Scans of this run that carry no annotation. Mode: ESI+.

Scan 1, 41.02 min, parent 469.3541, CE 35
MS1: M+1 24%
strong (>30%): 424.990 425.982 453.005 453.951
medium (5-30%): 355.083 374.788 423.208 427.390 428.160 450.916 451.980 460.264
weak (<5%): 311.345 382.085 405.182 409.360 410.043 438.438 446.015 455.129 462.325

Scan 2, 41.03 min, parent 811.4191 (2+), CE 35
strong (>30%): 680.122 736.623
medium (5-30%): 666.097 680.992 722.719 737.537 788.175 793.264 801.747 1065.520 1164.560 1165.510 1221.600
weak (<5%): 667.049 789.068 994.430 1066.489 1166.580 1222.569

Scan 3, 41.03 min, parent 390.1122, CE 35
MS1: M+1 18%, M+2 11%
strong (>30%): 308.017 371.750
medium (5-30%): 138.155 164.163 165.171 167.159 178.072 189.052 205.025 220.219 237.750 242.033 253.125 274.298 322.124 334.132 335.252 343.422 346.335 348.744 349.433 353.047 354.232 358.389 365.080 372.449 374.414 375.164 375.952 382.410 387.831
weak (<5%): 222.244 222.949 234.093 347.196 364.009

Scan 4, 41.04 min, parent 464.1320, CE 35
strong (>30%): 195.189 209.011 446.094
medium (5-30%): 150.085 193.202 194.158 196.102 207.081 208.103 210.003 210.967 212.006 225.942 227.021 281.848 294.254 324.715 337.319 408.931 414.058 418.120 420.368 423.185 428.087 441.658 445.413 446.760 455.431
weak (<5%): 135.069 280.159 280.958 309.120 392.373 397.254 414.967 431.266

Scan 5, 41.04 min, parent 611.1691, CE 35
strong (>30%): 397.216 398.222 448.204 449.205 578.268
medium (5-30%): 195.087 196.077 366.313 368.265 369.167 399.258 437.128 450.205 579.311
weak (<5%): 236.145 237.277 365.243 436.189 592.316 593.258

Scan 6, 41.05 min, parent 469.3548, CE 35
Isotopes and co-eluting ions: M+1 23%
strong (>30%): 425.002 426.085 452.957 453.882
medium (5-30%): 355.161 357.119 412.024 412.657 423.219 424.319 427.856 440.850 451.048 451.986 454.714
weak (<5%): 215.972 311.251 352.045 352.994 368.302 382.196 397.435 413.381 420.239 422.224 436.914 446.224 461.178 466.757

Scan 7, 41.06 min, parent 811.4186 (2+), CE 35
strong (>30%): 680.087 736.611
medium (5-30%): 665.834 666.674 680.995 722.674 737.564 788.120 801.666 1065.526 1164.541 1165.440 1221.641
weak (<5%): 308.175 727.721 788.996 793.146 794.018 994.454 1066.529 1222.593

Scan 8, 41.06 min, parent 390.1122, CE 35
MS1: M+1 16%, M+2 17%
strong (>30%): 165.175 308.006 354.199 371.272 372.382
medium (5-30%): 137.119 164.135 195.948 277.339 288.771 303.280 321.846 326.378 327.269 330.078 334.975 339.017 343.234 344.424 345.948 347.050 349.196 361.208 363.840 375.150 375.981 380.737 385.666
weak (<5%): 150.004 163.197 215.117 241.133 262.732 357.014 359.337 362.894

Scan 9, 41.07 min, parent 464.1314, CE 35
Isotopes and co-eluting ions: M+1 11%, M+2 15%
strong (>30%): 195.040 209.021
medium (5-30%): 193.115 194.099 196.155 207.062 208.026 210.105 211.072 212.970 225.119 226.932 289.779 351.394 356.147 405.073 409.168 416.702 417.989 422.747 423.362 427.393 444.373 445.404 446.453 448.776 449.841 450.700 455.273
weak (<5%): 178.993 228.146 295.067 345.867 377.827 420.149 428.323

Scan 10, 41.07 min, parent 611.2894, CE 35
strong (>30%): 397.365 398.277 448.252 449.237 578.299
medium (5-30%): 195.137 196.237 236.229 365.153 366.235 368.176 369.198 399.288 436.240 437.148 450.242 579.344 593.381
weak (<5%): 237.229 367.190 435.261 592.408

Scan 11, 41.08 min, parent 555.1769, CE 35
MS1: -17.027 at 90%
strong (>30%): 536.326 537.178 538.311 548.606
medium (5-30%): 356.367 407.259 447.451 452.225 455.693 458.135 467.225 470.651 474.342 482.775 485.145 490.171 491.301 502.029 505.696 506.652 509.229 510.816 512.196 518.788 519.519 520.726 522.619 525.046 525.885 530.494 535.243 539.199 540.138 541.235 542.602 544.142

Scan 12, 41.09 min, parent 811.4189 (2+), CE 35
strong (>30%): 680.079 736.574
medium (5-30%): 665.796 666.595 681.090 722.673 737.529 788.103 793.166 1065.445 1164.516 1165.548 1221.595
weak (<5%): 727.794 789.076 794.181 801.667 994.432 1066.473 1166.636 1222.562

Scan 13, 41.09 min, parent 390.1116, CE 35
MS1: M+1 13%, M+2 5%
strong (>30%): 308.112 344.709 354.104 372.454 374.414 375.209
medium (5-30%): 137.162 164.107 178.975 221.994 241.771 262.963 275.109 279.233 297.929 311.311 319.232 322.243 330.242 331.271 335.127 343.033 345.895 347.166 348.313 360.058 360.733 362.040 363.298 365.899 366.912 376.084 381.159 381.760 385.959 386.927

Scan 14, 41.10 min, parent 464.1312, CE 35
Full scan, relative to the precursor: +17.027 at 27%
strong (>30%): 193.986 195.008 209.142 446.199
medium (5-30%): 191.188 193.144 210.029 211.062 226.985 418.163 423.052 430.253 445.368 448.925
weak (<5%): 135.129 178.092 195.826 225.119 228.121 281.096 371.100 373.221 391.019 408.264 409.183 415.221 419.275 426.834 427.715 436.170 440.242

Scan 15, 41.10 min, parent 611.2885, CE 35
strong (>30%): 397.242 398.239 448.195 449.221 578.289
medium (5-30%): 195.081 196.129 236.253 365.243 366.251 368.189 369.193 399.319 436.160 437.119 450.274 579.328
weak (<5%): 174.125 237.215 337.238 349.108 367.236 435.212 577.634 592.384 593.350

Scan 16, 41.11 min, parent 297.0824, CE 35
strong (>30%): 281.057

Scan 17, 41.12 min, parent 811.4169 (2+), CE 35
strong (>30%): 680.072 736.587
medium (5-30%): 665.824 666.530 680.982 722.638 737.543 787.838 788.452 793.248 801.691 1065.518 1164.489 1165.476 1221.560
weak (<5%): 727.726 789.120 994.476 1066.519 1222.588

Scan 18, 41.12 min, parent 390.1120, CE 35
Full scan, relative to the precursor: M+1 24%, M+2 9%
strong (>30%): 137.065 165.188 307.959 344.142 371.219 372.381 374.950 375.887
medium (5-30%): 121.058 151.048 164.100 166.155 248.994 270.154 274.914 276.293 297.973 303.844 304.691 318.383 330.675 335.076 343.197 344.992 346.267 347.700 349.140 352.992 354.072 356.099 358.348 361.852 365.068 367.089 384.992 388.199

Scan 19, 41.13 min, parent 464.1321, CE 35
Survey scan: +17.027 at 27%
strong (>30%): 193.076 195.029 208.985 210.993 445.754
medium (5-30%): 179.182 194.166 196.117 207.027 208.026 209.962 212.935 224.176 226.901 235.921 251.098 297.349 324.198 371.844 399.152 402.245 404.158 408.878 418.298 420.135 427.289 428.423 431.431 433.142 434.257 436.460 441.042 446.423 448.963 455.070
weak (<5%): 333.007

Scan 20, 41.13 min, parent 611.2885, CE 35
strong (>30%): 397.254 398.253 448.218 449.243
medium (5-30%): 194.998 196.001 236.153 237.232 365.285 366.249 368.166 369.173 399.209 436.155 437.180 450.334 578.319 579.330
weak (<5%): 367.114 577.614 592.353

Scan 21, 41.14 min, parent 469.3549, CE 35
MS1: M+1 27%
strong (>30%): 355.107 424.958 425.910 428.173 451.161 453.076 454.093
medium (5-30%): 247.209 311.225 332.262 353.117 368.383 369.344 375.012 381.269 423.154 427.420 432.923 447.161 452.471 455.065 460.190
weak (<5%): 354.122 357.054 363.022 365.211 378.271 378.968 382.233 384.909 412.701 422.286 434.371 436.985 445.303 466.908

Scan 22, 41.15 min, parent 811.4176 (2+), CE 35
strong (>30%): 680.096 736.342 737.082 788.079
medium (5-30%): 308.239 666.100 681.029 722.699 727.664 737.946 789.002 793.171 793.887 801.715 994.438 1065.487 1066.557 1164.508 1165.562 1166.592 1221.592 1222.545
weak (<5%): 456.265 666.954 723.617 995.570 1223.600

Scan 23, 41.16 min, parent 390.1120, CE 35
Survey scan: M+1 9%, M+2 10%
strong (>30%): 297.080 298.090 308.029 321.962 371.888 372.682
medium (5-30%): 133.092 150.137 166.935 208.223 236.232 261.252 265.774 281.195 282.205 283.180 285.776 313.071 319.018 333.009 343.280 344.181 349.209 354.300 357.392 358.289 360.992 362.246 367.945 374.261 375.124 375.953 380.728 382.777
weak (<5%): 243.985 318.181

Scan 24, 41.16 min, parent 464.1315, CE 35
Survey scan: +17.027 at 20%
strong (>30%): 195.028 209.167
medium (5-30%): 193.186 194.057 196.087 207.065 210.176 211.076 212.032 227.101 337.347 445.376 446.220 454.702
weak (<5%): 212.939 249.939 281.198 372.158 383.374 404.417 419.177 427.351 447.117 449.036 456.864 460.156

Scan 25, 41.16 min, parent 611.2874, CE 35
strong (>30%): 397.324 398.299 448.233 449.235 578.263
medium (5-30%): 195.051 196.110 236.140 365.238 366.238 368.205 369.261 399.342 436.193 437.210 450.286 579.231
weak (<5%): 237.107 435.262 592.335 593.368

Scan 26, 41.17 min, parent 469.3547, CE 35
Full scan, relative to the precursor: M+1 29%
strong (>30%): 424.917 452.845 453.912
medium (5-30%): 355.151 379.157 423.137 426.003 428.025 451.127 455.002
weak (<5%): 216.077 357.147 396.215 424.209 437.036 438.062 461.440

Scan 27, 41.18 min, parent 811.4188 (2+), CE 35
strong (>30%): 680.107 736.600
medium (5-30%): 666.026 680.889 722.590 737.552 788.162 793.166 801.872 1065.492 1164.603 1165.573 1221.578
weak (<5%): 308.234 727.690 728.413 788.923 794.181 994.515 1066.533 1166.589 1222.667

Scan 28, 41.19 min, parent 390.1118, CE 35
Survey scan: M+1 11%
strong (>30%): 297.983 308.039 371.234 372.054
medium (5-30%): 121.157 130.145 165.148 167.107 172.969 200.129 262.950 281.192 282.283 296.844 322.164 326.124 342.917 344.038 348.799 353.332 354.134 357.665 358.430 360.333 367.031 368.217 372.735 374.140 375.353 376.093 377.994 380.987 382.384
weak (<5%): 150.009 153.058 300.240

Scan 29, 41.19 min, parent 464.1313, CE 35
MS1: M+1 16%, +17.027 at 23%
strong (>30%): 193.049 194.094 195.085 208.084 209.021 446.235
medium (5-30%): 167.165 192.118 196.048 197.063 210.165 211.136 213.138 226.944 252.124 371.763 418.076 420.163 422.491 428.388 432.394 435.368 442.535 445.294 449.010 450.012 454.699 456.522
weak (<5%): 180.179 207.147 214.115 225.893 234.160 297.018 431.266 447.415

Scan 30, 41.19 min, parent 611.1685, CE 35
strong (>30%): 397.262 398.263 448.254 449.228 578.221
medium (5-30%): 195.106 196.103 236.138 365.343 366.278 368.274 369.194 399.368 436.276 437.204 450.261 593.313
weak (<5%): 237.252 435.476 579.365 592.473

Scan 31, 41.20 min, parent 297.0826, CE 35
strong (>30%): 281.060

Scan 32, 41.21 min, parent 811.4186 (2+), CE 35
strong (>30%): 736.558
medium (5-30%): 666.052 679.871 680.569 722.422 723.051 737.414 788.079 789.122 793.625 801.690 1065.583 1164.546 1165.576 1221.651
weak (<5%): 728.022 792.840 994.531 1066.544 1166.683 1222.571

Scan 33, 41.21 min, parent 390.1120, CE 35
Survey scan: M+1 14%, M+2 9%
strong (>30%): 308.064 349.020 371.348 372.301
medium (5-30%): 137.084 164.151 203.157 217.157 221.103 223.117 232.737 234.173 251.180 255.145 279.224 296.681 297.737 316.047 317.178 319.194 322.219 327.372 328.268 335.002 344.257 346.265 352.977 354.246 361.357 362.367 363.013 363.991 367.129 374.425 375.133 380.682

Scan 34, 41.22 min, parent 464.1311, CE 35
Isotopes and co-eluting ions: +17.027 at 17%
strong (>30%): 193.127 194.047 195.121 208.086 209.021
medium (5-30%): 192.039 196.229 207.165 212.097 226.131 227.063 238.954 260.126 290.304 363.307 418.227 420.736 422.797 427.522 428.246 432.185 445.252 446.450 449.033 454.287
weak (<5%): 191.006 224.170 289.305 296.874 298.019 329.222 372.084 380.282 434.006 436.432 447.532

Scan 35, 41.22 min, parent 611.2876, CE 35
strong (>30%): 397.279 398.286 448.214 449.225 578.226
medium (5-30%): 195.115 196.144 236.127 365.245 366.248 368.229 369.218 399.207 436.271 437.286 450.233 579.373
weak (<5%): 237.172 438.318 592.339 593.343

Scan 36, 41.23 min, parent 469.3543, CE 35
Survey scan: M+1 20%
strong (>30%): 424.935 426.022 452.951 453.948
medium (5-30%): 354.994 368.362 369.132 371.442 413.078 426.969 428.024 451.004 451.953
weak (<5%): 216.072 353.023 374.982 380.934 382.102 385.327 396.268 409.963 423.204 437.159 446.438 454.904 456.024

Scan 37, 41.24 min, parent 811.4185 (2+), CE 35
strong (>30%): 736.605
medium (5-30%): 666.044 679.770 680.521 722.717 727.708 737.597 788.132 789.032 793.145 801.697 1065.444 1164.505 1165.527 1221.573
weak (<5%): 1066.531 1222.537

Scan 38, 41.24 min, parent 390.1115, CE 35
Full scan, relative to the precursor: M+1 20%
strong (>30%): 297.044 298.058
medium (5-30%): 150.181 166.988 167.863 223.164 224.127 281.053 282.188 307.976 371.223 372.096
weak (<5%): 322.048 341.320 344.173

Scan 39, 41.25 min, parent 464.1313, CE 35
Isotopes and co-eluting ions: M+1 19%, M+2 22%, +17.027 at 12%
strong (>30%): 194.092 195.109 208.136 209.075 211.028 445.397 446.287
medium (5-30%): 193.055 196.009 207.243 210.027 213.063 226.934 326.075 336.029 372.020 406.386 408.429 410.894 415.290 418.228 422.979 428.345 440.687 441.377 448.856 454.852
weak (<5%): 135.085 176.967 282.190 356.312 388.761 426.158 437.081 447.401 460.053

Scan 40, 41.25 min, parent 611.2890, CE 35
strong (>30%): 397.228 398.216 448.222 449.202
medium (5-30%): 195.045 196.084 236.119 365.263 366.319 368.189 369.189 399.204 436.212 437.153 450.217 578.247 579.369
weak (<5%): 237.156 592.322 593.316

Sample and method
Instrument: LTQ-FT (Thermo Fisher Scientific)
Sample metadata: a blank or control run
Dataset: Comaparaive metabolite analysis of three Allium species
